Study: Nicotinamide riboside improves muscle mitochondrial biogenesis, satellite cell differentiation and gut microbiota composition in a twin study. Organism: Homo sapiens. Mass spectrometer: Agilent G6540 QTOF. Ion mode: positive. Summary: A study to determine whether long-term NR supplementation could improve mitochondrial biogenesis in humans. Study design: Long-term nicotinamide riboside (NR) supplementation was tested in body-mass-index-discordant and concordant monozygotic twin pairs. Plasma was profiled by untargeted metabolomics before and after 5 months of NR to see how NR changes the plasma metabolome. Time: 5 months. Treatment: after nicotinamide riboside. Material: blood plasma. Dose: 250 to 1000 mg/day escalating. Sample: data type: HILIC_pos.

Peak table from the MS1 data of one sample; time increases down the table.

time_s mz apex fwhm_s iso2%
222 322.284 6.9e2 15 -
222 282.280 6.2e2 15 -
222 174.123 5.6e2 8 -
223 131.118 1.5e3 6 -
223 227.171 9.5e2 6 -
223 285.296 8.1e2 7 -
223 281.087 5.2e2 3 -
223 542.430 3.8e2 7 -
223 273.049 1.4e3 6 -
223 290.286 5.7e2 6 -
223 381.342 5.6e2 13 -
223 114.091 4.9e2 14 -
224 658.509 8.9e2 51 -
224 227.155 7.4e2 4 -
224 333.299 6.2e2 15 -
224 242.222 5.5e2 16 -
225 527.433 1.1e3 16 -
225 122.054 6.5e2 13 -
225 365.345 5.1e2 10 -
225 133.076 3.7e2 7 -
225 181.133 7.0e2 10 -
225 195.149 6.5e2 9 -
225 266.221 6.5e2 6 -
225 288.227 5.4e2 12 -
226 453.344 4.2e2 9 -
226 454.370 4.2e2 4 -
226 211.143 3.9e2 6 -
226 308.294 1.5e3 43 -
226 628.498 9.6e2 16 -
226 707.490 9.0e2 23 -
226 702.534 6.8e2 31 -
226 286.129 5.8e2 6 -
226 209.200 5.7e2 6 -
227 164.074 6.7e2 6 -
227 202.918 6.4e2 4 -
227 285.299 6.4e2 16 -
227 528.431 4.2e2 7 -
228 384.348 1.4e3 31 -
228 600.468 1.2e3 31 -
228 122.055 6.5e2 2 -
228 257.222 6.0e2 18 -
228 498.404 4.3e2 6 -
228 566.572 4.2e2 6 -
228 186.826 6.0e2 6 -
229 322.286 8.6e2 22 -
229 333.302 5.6e2 7 -
229 246.786 4.9e2 5 -
229 410.347 3.8e2 11 -
229 556.441 1.4e3 63 -
229 537.535 1.2e3 26 -
229 363.310 7.3e2 17 -
229 229.197 7.1e2 7 -
229 351.330 6.3e2 18 -
230 408.368 2.1e3 56 -
230 195.185 5.5e2 19 -
230 392.290 5.1e2 7 -
230 111.054 4.2e2 5 -
230 156.112 4.0e2 10 -
231 614.483 1.7e3 51 -
231 336.313 1.2e3 20 -
231 122.096 8.1e2 24 -
231 189.056 4.5e2 7 -
231 663.453 1.8e3 41 -
231 312.326 9.5e2 29 -
231 469.393 7.7e2 25 -
231 182.057 5.6e2 5 -
231 688.520 4.8e2 26 -
231 199.181 4.6e2 6 -
232 282.279 7.0e2 12 -
232 251.185 6.0e2 5 -
232 227.154 5.9e2 6 -
232 155.117 5.8e2 38 -
232 202.155 5.1e2 7 -
232 243.209 4.7e2 9 -
232 422.304 4.3e2 15 -
232 708.507 4.1e2 8 -
233 464.191 1.4e3 6 -
233 664.457 1.1e3 34 -
233 122.054 7.3e2 8 -
233 213.138 4.4e2 7 -
233 141.101 4.2e2 6 -
233 319.283 4.1e2 10 -
233 294.252 4.0e2 8 -
233 243.132 4.0e2 4 -
233 385.351 3.8e2 9 -
234 439.382 1.5e3 51 -
234 644.493 6.5e2 34 -
234 281.089 6.3e2 13 -
234 289.293 5.0e2 9 -
234 157.170 5.0e2 26 -
234 498.398 3.9e2 8 -
234 96.921 9.0e2 24 -
234 679.508 7.8e2 7 -
234 555.256 5.1e2 4 -
234 280.239 4.9e2 9 -
234 645.497 4.4e2 6 -
234 251.154 3.8e2 10 -
235 114.055 7.9e2 21 -
235 378.327 7.3e2 16 -
235 557.444 7.0e2 17 -
235 89.060 4.7e2 35 -
236 227.175 1.2e3 40 -
236 584.473 1.1e3 51 -
236 428.383 7.1e2 26 -
236 383.390 4.5e2 6 -
236 453.400 9.7e2 10 -
236 333.299 8.4e2 18 -
236 316.321 7.4e2 35 -
236 142.097 6.4e2 4 -
236 153.138 6.2e2 4 -
236 746.561 4.6e2 13 -
236 372.272 4.0e2 9 -
237 424.363 2.1e3 63 -
237 540.446 2.0e3 49 -
237 311.314 9.2e2 36 -
237 402.096 5.4e2 3 -
237 277.197 5.3e2 5 -
237 398.372 4.7e2 15 -
237 229.200 4.7e2 4 -
237 392.292 4.2e2 4 -
237 141.066 4.0e2 7 -
237 350.326 2.1e3 35 -
238 395.356 1.1e3 40 -
238 226.182 7.4e2 5 -
238 114.065 6.2e2 10 -
238 257.225 6.0e2 7 -
239 381.339 5.5e2 25 -
239 538.537 5.0e2 51 -
239 385.347 4.5e2 9 -
239 391.337 4.4e2 6 -
239 196.146 3.9e2 8 -
239 167.154 3.8e2 13 -
239 139.123 1.7e3 36 -
239 199.130 8.1e2 32 -
239 122.057 5.7e2 4 -
239 272.234 5.7e2 15 -
239 659.511 4.9e2 11 -
239 566.567 4.5e2 6 -
240 266.223 9.3e2 31 -
240 237.232 7.3e2 59 -
240 272.231 5.2e2 4 -
240 243.205 5.0e2 6 -
240 497.424 7.4e2 31 -
240 672.524 5.0e2 6 -
240 169.131 4.4e2 11 -
241 364.341 1.4e3 55 -
241 203.065 6.6e2 9 -
241 111.091 5.8e2 18 -
241 213.142 5.3e2 7 -
241 199.180 4.0e2 7 -
241 484.409 3.9e2 7 -
242 251.184 5.3e2 7 -
242 174.126 5.3e2 7 -
242 498.408 4.7e2 5 -
242 425.366 9.0e2 15 -
242 156.114 5.3e2 7 -
242 179.088 5.1e2 6 -
242 141.102 4.5e2 4 -
242 453.343 4.4e2 11 -
242 319.283 4.2e2 9 -
243 205.155 9.4e2 9 -
243 571.461 8.3e2 46 -
243 145.031 7.7e2 7 -
243 262.253 4.7e2 17 -
243 131.162 4.5e2 45 -
243 452.394 2.1e3 42 -
243 483.408 1.3e3 43 -
243 527.434 9.7e2 39 -
243 157.133 6.0e2 20 -
243 352.324 3.7e2 4 -
244 192.138 2.0e3 16 -
244 162.058 7.5e2 6 -
244 146.117 6.0e2 10 -
244 158.040 4.8e2 4 -
244 309.296 4.5e2 22 -
244 708.497 4.2e2 27 -
245 140.068 1.8e3 4 -
245 365.343 3.9e2 6 -
245 440.356 4.6e2 8 -
245 126.110 4.5e2 7 -
245 356.078 4.1e2 21 -
245 206.187 3.8e2 2 -
246 179.005 5.8e2 3 -
246 165.111 3.7e2 6 -
247 288.289 2.0e3 60 -
247 242.222 9.5e2 13 -
247 184.144 5.5e2 4 -
247 680.516 4.9e2 9 -
247 202.181 3.8e2 4 -
248 185.163 5.9e2 4 -
248 145.984 5.4e2 9 -
248 195.188 4.8e2 3 -
248 157.133 7.5e2 12 -
248 382.375 5.0e2 5 -
248 283.174 4.3e2 13 -
248 198.158 4.3e2 12 -
249 228.196 2.0e3 67 -
249 223.153 5.1e2 32 -
249 295.210 3.7e2 13 -
250 513.419 6.7e2 27 -
250 396.357 5.4e2 7 -
250 196.127 4.2e2 6 -
250 175.072 1.1e3 4 -
250 679.512 9.7e2 13 -
250 168.122 8.9e2 11 -
250 285.299 5.4e2 10 -
250 272.236 5.0e2 4 -
250 141.102 4.3e2 9 -
250 238.190 4.3e2 4 -
251 212.143 1.4e3 7 -
251 109.076 5.9e2 8 -
251 181.132 5.7e2 10 -
251 62.059 5.2e2 4 -
251 256.174 4.6e2 9 -
251 105.954 1.1e3 34 -
251 565.565 6.3e2 59 -
251 408.332 4.9e2 6 -
251 724.505 4.6e2 4 -
252 129.102 9.8e2 32 -
252 114.064 7.4e2 4 -
252 257.222 7.0e2 3 -
252 210.161 6.7e2 13 -
253 224.130 7.8e2 10 -
253 541.450 6.9e2 46 -
253 440.382 6.2e2 21 -
253 174.123 6.1e2 15 -
253 243.207 5.0e2 8 -
253 828.535 6.6e2 4 -
253 496.339 6.0e2 16 -
253 829.536 5.7e2 4 -
253 229.198 4.8e2 15 -
253 126.066 4.5e2 5 -
254 149.060 2.1e3 4 -
254 258.108 1.2e3 3 -
254 103.054 1.1e3 4 -
254 585.131 7.1e2 2 -
254 222.112 6.1e2 14 -
254 322.284 5.6e2 7 -
254 529.220 5.6e2 3 -
254 365.347 4.0e2 5 -
254 354.340 3.8e2 4 -
254 428.336 8.5e2 32 -
254 210.051 7.2e2 6 -
254 202.180 5.4e2 5 -
254 351.332 4.4e2 7 -
254 224.177 4.2e2 9 -
254 372.272 4.1e2 18 -
254 145.099 3.9e2 4 -
255 211.144 4.9e2 15 -
256 195.185 7.1e2 8 -
256 359.122 6.0e2 10 -
256 378.322 5.1e2 8 -
256 272.232 5.0e2 14 -
256 295.213 4.6e2 16 -
256 196.144 4.1e2 21 -
256 143.118 1.0e3 7 -
256 80.948 6.3e2 5 -
256 123.055 4.0e2 7 -
257 192.138 1.8e3 35 -
257 226.180 6.2e2 5 -
257 410.345 4.6e2 7 -
257 364.308 4.3e2 9 -
257 244.264 4.3e2 6 -
258 243.288 9.1e2 53 -
258 424.197 5.9e2 4 -
258 364.141 5.5e2 10 -
258 237.170 5.2e2 10 -
258 266.104 5.0e2 5 -
258 312.231 4.5e2 5 -
258 338.141 4.2e2 6 -
258 209.137 4.0e2 13 -
258 243.134 6.4e2 16 -
258 172.096 6.3e2 5 -
258 156.114 6.0e2 12 -
258 710.206 4.2e2 9 -
258 280.123 4.1e2 4 -
259 337.142 1.6e3 11 -
259 408.180 8.9e2 7 -
259 170.128 8.8e2 9 -
259 794.550 7.4e2 4 -
259 435.181 6.0e2 6 -
259 290.283 5.4e2 4 -
259 495.236 4.3e2 3 -
259 153.138 4.2e2 5 -
259 312.154 7.6e2 7 -
259 469.434 5.1e2 4 -
259 281.196 4.4e2 22 -
260 375.098 1.3e3 5 -
260 175.108 1.1e3 21 -
260 212.144 1.1e3 27 -
260 154.085 5.6e2 5 -
261 115.054 1.6e3 4 -
261 117.058 1.6e3 4 -
261 688.171 7.9e2 2 -
261 196.022 6.6e2 4 -
261 476.189 5.7e2 4 -
261 218.093 5.5e2 4 -
261 256.174 4.7e2 20 -
261 491.105 4.7e2 3 -
261 119.068 4.6e2 4 -
261 208.135 4.1e2 3 -
261 170.060 1.6e3 3 -
261 249.134 1.3e3 4 -
261 424.153 1.0e3 3 -
261 265.036 1.0e3 5 -
261 258.019 9.1e2 2 -
261 520.054 8.4e2 3 -
261 158.083 8.0e2 4 -
261 336.311 7.9e2 8 -
261 432.120 7.7e2 6 -
261 130.050 7.6e2 8 -
261 160.076 7.6e2 6 -
261 59.060 7.2e2 9 -
261 157.075 7.0e2 3 -
261 136.075 6.7e2 2 -
261 541.231 6.2e2 3 -
261 702.532 5.4e2 8 -
261 446.134 5.4e2 14 -
261 133.081 5.1e2 6 -
261 473.134 4.6e2 5 -
261 377.095 4.0e2 5 -
261 242.045 3.8e2 2 -
262 359.126 8.5e2 11 -
262 224.126 7.5e2 7 -
262 350.109 5.1e2 14 -
262 103.955 2.1e3 46 -
262 220.064 1.6e3 6 -
262 115.087 8.8e2 6 -
262 243.207 6.9e2 9 -
262 171.149 6.5e2 7 -
262 644.495 6.0e2 7 -
262 199.129 5.8e2 8 -
262 150.112 4.0e2 16 -
262 294.253 3.9e2 10 -
262 386.124 3.9e2 13 -
263 119.089 2.2e3 5 -
263 239.149 1.1e3 22 -
263 435.324 4.6e2 8 -
263 382.376 4.2e2 6 -
263 601.472 3.7e2 10 -
264 72.081 1.9e3 4 -
264 378.325 7.1e2 24 -
264 251.186 7.0e2 5 -
264 615.487 5.8e2 31 -
264 82.028 4.3e2 4 -
264 200.165 4.0e2 6 -
264 179.127 4.8e2 11 -
265 322.288 7.0e2 7 -
265 90.935 5.2e2 6 -
265 74.096 3.7e2 8 -
265 226.159 8.7e2 11 -
265 142.097 8.5e2 15 -
265 227.170 7.2e2 5 -
265 453.395 6.3e2 18 -
265 276.197 6.2e2 7 -
265 158.154 4.7e2 17 -
266 628.497 6.5e2 18 -
266 288.230 5.2e2 7 -
267 285.300 5.2e2 2 -
267 378.320 7.0e2 7 -
267 702.538 4.6e2 16 -
267 688.519 3.9e2 28 -
268 527.437 7.7e2 12 -
268 156.111 5.4e2 5 -
268 363.309 5.2e2 15 -
268 139.050 5.2e2 4 -
268 358.091 4.8e2 14 -
268 365.345 4.7e2 8 -
268 628.504 4.6e2 4 -
269 226.179 7.1e2 10 -
269 358.094 4.0e2 8 -
269 196.125 3.8e2 7 -
269 263.139 9.3e2 3 -
269 122.054 7.5e2 10 -
269 122.094 6.2e2 6 -
269 281.196 5.1e2 9 -
270 114.055 1.2e3 13 -
270 222.113 7.9e2 13 -
270 237.170 6.9e2 13 -
270 213.196 5.0e2 8 -
270 173.079 4.0e2 4 -
270 391.284 1.5e3 12 -
270 527.431 6.8e2 15 -
270 102.090 6.6e2 4 -
270 133.077 4.3e2 10 -
270 208.134 4.0e2 4 -
271 202.119 2.0e3 6 -
271 244.192 9.5e2 15 -
271 276.195 6.3e2 11 -
271 428.340 5.5e2 9 -
272 408.179 6.7e2 4 -
272 180.050 6.2e2 15 -
272 156.114 5.9e2 13 -
272 351.328 5.0e2 16 -
272 181.133 4.9e2 14 -
272 385.349 4.0e2 12 -
272 154.097 3.7e2 6 -
272 224.128 1.6e3 19 -
272 337.143 1.4e3 5 -
272 312.326 7.7e2 24 -
